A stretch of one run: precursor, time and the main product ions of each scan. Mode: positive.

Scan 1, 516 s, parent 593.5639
**Strong (above 25% of base peak)** 460.226, 533.254, 534.257
**Medium (5-25%)** 431.185, 446.212, 447.217, 459.213, 461.230, 462.237, 473.230, 487.254, 492.249, 505.223, 506.226, 535.258, 536.264, 564.241, 565.276, 591.256
**Weak (below 5%)** 448.225, 504.220, 518.234, 519.230, 566.290, 575.265, 591.397

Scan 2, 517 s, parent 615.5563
**Strong (above 25% of base peak)** 539.239, 540.241
**Medium (5-25%)** 524.221, 541.248, 583.225, 613.336
**Weak (below 5%)** 371.245, 376.257, 395.239, 425.240, 460.275, 510.202, 511.210, 540.335, 572.218, 583.281, 601.457, 613.396, 613.477

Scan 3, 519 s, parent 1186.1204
**Strong (above 25% of base peak)** 593.275, 594.277
**Medium (5-25%)** 595.287
**Weak (below 5%)** 216.927, 226.958, 231.082, 375.200, 419.256, 441.288, 496.852, 521.262, 539.235, 562.234, 578.341, 591.263, 592.199, 593.778, 596.294, 598.690, 599.272, 681.217, 761.520, 771.844, 838.143, 944.763, 955.730, 1101.724, 1170.844, 1182.179

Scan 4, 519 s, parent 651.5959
**Strong (above 25% of base peak)** 460.225, 533.253, 591.261, 592.270, 593.275, 594.283, 596.283, 648.438, 649.430
**Medium (5-25%)** 221.147, 223.128, 226.933, 258.107, 265.190, 303.219, 321.174, 353.210, 365.243, 385.245, 393.134, 409.193, 446.823, 447.199, 461.224, 462.237, 486.265, 507.293, 516.237, 521.240, 535.259, 587.333, 595.336, 619.251, 622.281, 624.255, 649.370

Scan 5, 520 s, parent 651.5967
**Strong (above 25% of base peak)** 533.256, 591.255, 592.270, 593.278, 594.280, 595.279, 649.423
**Medium (5-25%)** 201.101, 221.020, 269.142, 312.069, 315.187, 321.297, 345.243, 357.208, 378.848, 397.224, 414.167, 414.313, 419.733, 431.181, 446.214, 447.225, 449.308, 459.225, 460.219, 461.323, 492.244, 493.156, 507.415, 521.285, 546.249, 565.230, 594.191, 621.314, 623.278

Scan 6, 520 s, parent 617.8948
**Strong (above 25% of base peak)** 320.292, 321.293
**Medium (5-25%)** 150.101, 155.006, 163.115, 177.134, 178.080, 185.129, 187.075, 208.099, 226.952, 233.153, 237.187, 279.196, 306.178, 307.241, 313.138, 313.276, 319.220, 319.260, 322.313, 327.103, 361.321, 369.205, 378.844, 430.311, 535.260, 539.236, 540.242, 549.420, 574.362, 599.268, 612.306, 614.434, 615.251, 615.643

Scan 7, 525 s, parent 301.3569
**Strong (above 25% of base peak)** 257.247, 258.251, 276.261
**Medium (5-25%)** 93.071, 96.108, 103.079, 117.090, 126.148, 135.116, 140.152, 143.086, 147.120, 153.131, 160.136, 165.167, 166.162, 188.169, 208.852, 219.120, 238.222, 239.234, 240.237, 241.240, 259.252, 260.154, 260.937, 273.139, 275.255, 277.267, 282.276, 299.160, 299.291
**Weak (below 5%)** 140.110, 141.163, 150.140, 172.094

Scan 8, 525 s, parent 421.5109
**Strong (above 25% of base peak)** 163.090, 276.223, 296.196, 313.207, 331.211, 359.217, 419.276
**Medium (5-25%)** 124.935, 126.916, 129.070, 132.087, 141.132, 143.065, 155.100, 158.035, 159.040, 191.182, 203.176, 221.133, 222.876, 257.244, 285.212, 293.177, 294.226, 305.844, 314.210, 314.912, 351.284, 353.271, 354.232, 374.211, 380.721, 388.294, 404.342, 404.795, 411.124

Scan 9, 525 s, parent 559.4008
**Strong (above 25% of base peak)** 301.211
**Medium (5-25%)** 302.214

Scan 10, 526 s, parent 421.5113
**Strong (above 25% of base peak)** 149.023, 295.190, 296.196, 313.205, 331.214, 341.201
**Medium (5-25%)** 105.068, 140.066, 147.067, 151.026, 165.009, 167.031, 178.088, 186.051, 188.075, 218.922, 229.212, 265.165, 269.099, 287.148, 294.227, 294.272, 312.245, 314.202, 331.258, 339.123, 349.232, 353.166, 353.271, 354.230, 359.208, 375.163, 401.144, 405.367, 419.163, 419.283

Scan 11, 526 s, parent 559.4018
**Strong (above 25% of base peak)** 301.211
**Medium (5-25%)** 302.214

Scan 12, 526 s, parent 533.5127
**Strong (above 25% of base peak)** 500.220, 515.244, 516.247
**Medium (5-25%)** 126.054, 207.034, 223.059, 267.005, 279.230, 285.002, 299.065, 371.104, 422.371, 427.312, 444.782, 446.243, 461.241, 461.280, 465.323, 471.176, 471.254, 473.230, 476.249, 477.262, 478.277, 485.197, 487.252, 490.228, 501.225, 502.241, 503.221, 505.261, 506.265, 517.251, 518.237, 523.341, 531.353

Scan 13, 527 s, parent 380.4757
**Strong (above 25% of base peak)** 253.195, 295.192, 295.258, 296.195, 306.102, 306.224, 313.206, 314.205, 316.255, 321.232, 331.216, 332.233
**Medium (5-25%)** 107.099, 119.085, 148.121, 189.163, 208.142, 225.106, 230.107, 239.174, 243.939, 277.169, 291.996, 297.190, 298.196, 301.210, 309.078, 311.124, 323.264, 345.310, 356.267, 360.242, 363.303, 377.285, 378.097, 378.422

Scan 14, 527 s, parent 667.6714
**Strong (above 25% of base peak)** 535.265, 593.313, 594.318, 595.325
**Medium (5-25%)** 145.124, 182.088, 182.123, 307.189, 328.242, 357.203, 362.242, 363.253, 493.266, 505.268, 519.273, 520.274, 533.386, 536.276, 537.283, 551.266, 552.271, 563.262, 565.283, 581.275, 607.232, 609.306, 610.311, 621.317, 623.291, 635.282, 638.300, 639.317, 664.430, 664.489, 665.421, 665.971

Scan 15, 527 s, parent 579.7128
**Strong (above 25% of base peak)** 301.211
**Medium (5-25%)** 94.073, 147.065, 151.065, 177.160, 186.105, 191.108, 199.146, 210.072, 215.103, 225.196, 226.144, 257.242, 266.248, 267.119, 281.151, 282.270, 288.170, 295.187, 295.297, 298.279, 301.175, 302.211, 313.261, 322.242, 322.889, 323.162, 333.246, 351.284, 458.379, 461.221, 467.235, 508.160, 512.263, 552.279, 577.370

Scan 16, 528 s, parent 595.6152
**Strong (above 25% of base peak)** 295.195, 301.209, 509.255, 533.254, 538.287, 551.431, 552.439, 567.327, 593.276
**Medium (5-25%)** 279.192, 302.211, 313.283, 315.243, 327.287, 331.222, 343.232, 404.243, 417.369, 446.206, 447.219, 460.224, 467.275, 468.284, 493.252, 505.234, 521.282, 537.286, 553.453, 566.297, 567.291, 568.298, 568.338, 575.444, 578.305, 592.430, 592.501

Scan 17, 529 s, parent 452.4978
**Strong (above 25% of base peak)** 123.079, 167.106, 174.086, 175.032, 211.020, 293.221, 301.172, 304.256, 315.145, 321.760, 328.258, 330.270, 335.239, 336.212, 343.228, 349.091, 358.228, 365.157, 370.273, 375.440, 389.302, 392.259, 392.437, 394.272, 405.712, 409.190, 413.264, 449.296, 450.224, 450.275

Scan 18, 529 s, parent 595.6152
**Strong (above 25% of base peak)** 225.181, 239.240, 247.125, 253.145, 262.150, 279.191, 302.202, 319.192, 331.222, 334.223, 337.158, 359.178, 393.352, 417.194, 421.312, 423.217, 433.243, 461.225, 467.281, 488.243, 504.220, 509.205, 517.364, 533.263, 534.271, 537.311, 538.279, 551.344, 552.441, 562.877, 567.335, 577.319, 578.323, 593.276, 593.393, 593.474

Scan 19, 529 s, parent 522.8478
**Strong (above 25% of base peak)** 149.064, 152.106, 190.916, 193.069, 225.044, 233.068, 245.068, 264.145, 271.310, 285.105, 295.235, 331.179, 371.093, 383.872, 404.346, 452.281, 453.256, 453.300, 481.260, 482.352, 503.113, 506.363, 508.464, 513.741, 519.824, 520.314, 520.374, 520.600, 521.172, 521.308

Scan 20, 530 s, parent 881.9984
**Strong (above 25% of base peak)** 452.281, 453.283
**Medium (5-25%)** 392.259, 454.280
**Weak (below 5%)** 370.277

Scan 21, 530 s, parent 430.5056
**Strong (above 25% of base peak)** 328.267, 370.276, 388.287
**Medium (5-25%)** 150.057, 150.992, 174.054, 192.066, 226.954, 283.082, 329.275, 346.275, 371.279, 372.278, 389.290, 390.292, 391.275, 428.247, 428.350
**Weak (below 5%)** 107.086, 152.065, 156.999, 161.134, 170.149, 175.058, 178.795, 225.005, 288.930, 297.169, 330.262, 351.276, 357.310, 370.158, 390.771, 416.259, 427.378, 428.319

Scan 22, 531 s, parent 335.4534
**Strong (above 25% of base peak)** 170.129, 184.885, 207.130, 218.966, 221.100, 266.956, 289.181, 294.237, 313.255, 318.240, 332.784, 333.194, 333.237

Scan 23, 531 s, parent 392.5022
**Strong (above 25% of base peak)** 121.052, 149.016, 157.098, 310.272, 312.175, 317.204, 319.220, 331.164, 331.403, 332.305, 333.249, 335.288, 336.295, 353.252, 387.705, 390.075, 390.262
**Medium (5-25%)** 168.981, 187.116, 295.159, 311.314, 313.172, 337.293, 355.240, 360.325

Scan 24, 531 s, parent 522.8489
**Strong (above 25% of base peak)** 254.136, 452.281, 453.279, 454.332, 464.203
**Medium (5-25%)** 105.066, 122.050, 208.059, 219.143, 226.952, 253.873, 271.317, 272.238, 274.726, 313.283, 363.777, 392.259, 392.791, 417.291, 435.204, 446.184, 459.304, 488.308, 505.328, 507.330, 519.411, 520.360, 520.581, 521.188, 521.305, 521.344

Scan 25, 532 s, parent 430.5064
**Strong (above 25% of base peak)** 328.266, 370.278, 371.281, 388.286
**Medium (5-25%)** 132.054, 150.056, 174.062, 192.069, 226.950, 329.271, 330.262, 372.277, 389.292
**Weak (below 5%)** 95.085, 133.028, 137.131, 157.106, 175.064, 226.110, 227.954, 239.232, 277.188, 283.259, 312.293, 315.219, 329.312, 346.272, 349.266, 361.221, 370.200, 371.223, 373.284, 387.874, 390.286, 411.346, 412.751

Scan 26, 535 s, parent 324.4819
**Strong (above 25% of base peak)** 95.083, 97.098, 130.121, 137.135, 143.141, 149.132, 151.112, 153.129, 156.135, 160.120, 182.171, 184.166, 195.170, 200.887, 205.193, 212.201, 240.233, 247.236, 254.249, 265.258, 266.252, 276.208, 283.258, 284.286, 285.281, 291.316, 293.190, 294.271, 307.108, 307.143

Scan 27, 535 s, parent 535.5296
**Strong (above 25% of base peak)** 147.117, 200.036, 265.254, 346.305, 352.717, 384.222, 433.196, 435.249, 438.230, 447.220, 448.224, 460.336, 462.239, 463.276, 474.228, 506.235, 507.275, 508.269, 515.259, 517.285, 521.247, 533.349
**Medium (5-25%)** 159.112, 175.108, 177.086, 283.263, 348.812, 415.257, 416.860, 434.242, 480.705, 487.324, 505.221, 508.347, 514.227, 521.503

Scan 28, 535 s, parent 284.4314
**Strong (above 25% of base peak)** 97.067, 109.101, 113.132, 121.100, 122.100, 123.114, 124.116, 139.108, 149.137, 153.127, 163.149, 165.161, 167.141, 181.162, 191.066, 191.177, 195.175, 200.199, 209.192, 247.169, 247.239, 265.249, 266.251
**Medium (5-25%)** 115.070, 149.156, 157.970, 167.178, 178.170, 189.168, 196.185, 208.878, 214.226, 223.237, 237.107, 268.095, 282.275

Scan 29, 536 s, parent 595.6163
**Strong (above 25% of base peak)** 421.238, 479.242, 522.299, 533.253, 593.277
**Medium (5-25%)** 143.951, 193.088, 203.070, 263.172, 373.061, 392.206, 401.203, 422.243, 426.178, 432.229, 448.224, 460.223, 461.230, 463.209, 465.226, 476.327, 505.216, 506.230, 507.269, 523.297, 524.309, 534.260, 535.254, 535.302, 566.290, 567.299, 568.295, 591.352, 592.397, 593.363, 593.408

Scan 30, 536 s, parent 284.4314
**Strong (above 25% of base peak)** 135.117, 151.148, 163.149, 177.164, 181.158, 195.173, 247.242, 248.245, 265.251, 266.254
**Medium (5-25%)** 97.065, 103.095, 107.088, 111.082, 111.113, 121.103, 125.127, 129.982, 139.109, 144.100, 148.084, 149.129, 153.128, 156.182, 157.123, 165.171, 172.138, 191.179, 192.188, 205.193, 207.187, 209.194, 212.209, 242.254, 247.278, 282.279

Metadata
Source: Cyanobacteria
Acquired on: maXis
Preparation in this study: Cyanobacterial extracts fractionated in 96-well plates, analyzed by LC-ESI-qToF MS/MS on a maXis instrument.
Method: LC-ESI-qToF MS/MS, maXis
Project: Cyanobacteria
